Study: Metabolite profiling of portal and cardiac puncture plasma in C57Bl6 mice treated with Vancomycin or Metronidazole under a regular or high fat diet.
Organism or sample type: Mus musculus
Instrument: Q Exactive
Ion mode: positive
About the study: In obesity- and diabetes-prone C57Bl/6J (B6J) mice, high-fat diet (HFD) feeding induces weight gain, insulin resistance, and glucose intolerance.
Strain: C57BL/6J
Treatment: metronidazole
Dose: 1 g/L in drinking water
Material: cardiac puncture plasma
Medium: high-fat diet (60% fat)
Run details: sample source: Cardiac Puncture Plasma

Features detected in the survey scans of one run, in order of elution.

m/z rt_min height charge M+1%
188.067 6.85 1.7e5 - -
221.091 6.86 7.2e5 1 15
149.059 6.86 6.2e5 1 9
172.123 6.86 1.8e5 - -
210.049 6.86 1.9e6 1 10
118.064 6.86 2.6e5 - -
190.085 6.86 2.0e5 - -
243.072 6.86 1.8e5 - -
218.099 6.86 1.1e6 1 10
127.124 6.86 1.0e6 - -
776.572 6.86 4.0e5 1 37
427.300 6.86 2.0e5 - -
405.159 6.86 1.6e5 - -
157.109 6.87 1.9e5 - -
370.292 6.87 6.0e5 1 23
372.308 6.88 7.4e5 1 22
88.112 6.88 4.1e5 1 6
151.096 6.88 3.2e5 - -
130.158 6.89 4.2e5 - -
101.070 6.90 8.4e5 - -
130.097 6.90 7.9e5 - -
347.147 6.90 1.9e6 1 22
369.129 6.90 4.4e5 1 22
83.060 6.90 3.5e5 - -
144.065 6.90 1.7e5 - -
80.024 6.91 1.9e5 - -
124.086 6.92 3.4e5 - -
286.221 6.92 3.1e5 1 20
172.151 6.92 1.5e6 - -
143.153 6.92 3.2e5 - -
128.081 6.93 1.1e6 1 5
165.054 6.93 1.0e6 - -
195.122 6.94 5.4e5 - -
158.153 6.94 5.0e5 1 9
146.164 6.94 3.5e5 - -
155.009 6.94 3.8e5 - -
258.190 6.94 1.7e5 - -
347.296 6.94 4.1e5 1 18
72.080 6.95 1.4e6 - -
171.139 6.95 1.3e6 - -
171.155 6.95 1.0e6 - -
171.136 6.95 5.5e5 - -
130.108 6.95 2.8e5 - -
274.095 6.96 3.5e5 - -
123.043 6.96 4.3e5 - -
608.381 6.96 4.0e5 - -
100.075 6.96 2.5e5 - -
136.075 6.97 2.6e6 - -
194.127 6.97 6.3e5 - -
198.184 6.97 4.3e5 - -
119.048 6.97 2.4e5 - -
173.152 6.97 4.5e5 - -
147.043 6.97 2.7e5 - -
429.097 6.98 2.3e5 - -
160.086 6.98 1.7e5 - -
226.043 6.98 1.5e6 1 13
166.057 6.98 4.9e5 - -
613.335 6.98 3.3e5 - -
74.060 6.98 2.4e5 - -
396.184 6.98 2.0e5 - -
150.127 6.98 1.9e6 - -
154.122 6.98 4.7e5 - -
209.104 6.98 3.4e5 - -
221.091 6.98 3.2e5 - -
137.078 6.98 2.9e5 - -
362.017 6.98 2.1e5 - -
305.154 6.98 1.7e5 - -
355.719 6.98 1.7e5 - -
234.156 6.99 1.2e6 1 17
697.355 6.99 5.7e5 1 44
187.021 6.99 2.4e5 - -
609.383 6.99 1.6e5 - -
243.072 6.99 2.1e5 - -
692.400 7.00 8.5e5 1 31
151.130 7.00 2.2e5 - -
102.127 7.00 2.5e6 - -
391.281 7.00 2.2e5 - -
355.217 7.01 4.0e5 - -
346.704 7.01 2.4e5 - -
261.129 7.01 2.1e5 - -
229.201 7.01 2.3e5 - -
185.164 7.02 6.8e5 1 11
193.140 7.02 2.0e5 - -
240.179 7.02 1.7e5 - -
135.101 7.03 2.3e5 - -
217.103 7.03 3.9e5 - -
273.252 7.03 2.9e5 1 19
87.055 7.03 2.0e5 - -
139.122 7.03 2.1e5 - -
173.077 7.04 5.2e5 1 8
171.184 7.04 3.9e5 - -
143.153 7.04 3.6e5 1 10
239.147 7.04 2.4e5 - -
158.963 7.04 2.2e5 - -
145.169 7.04 2.0e5 1 15
100.111 7.04 1.8e5 - -
86.096 7.04 6.2e5 - -
173.200 7.04 2.4e5 - -
101.070 7.05 8.8e5 1 4
160.107 7.05 6.5e5 1 8
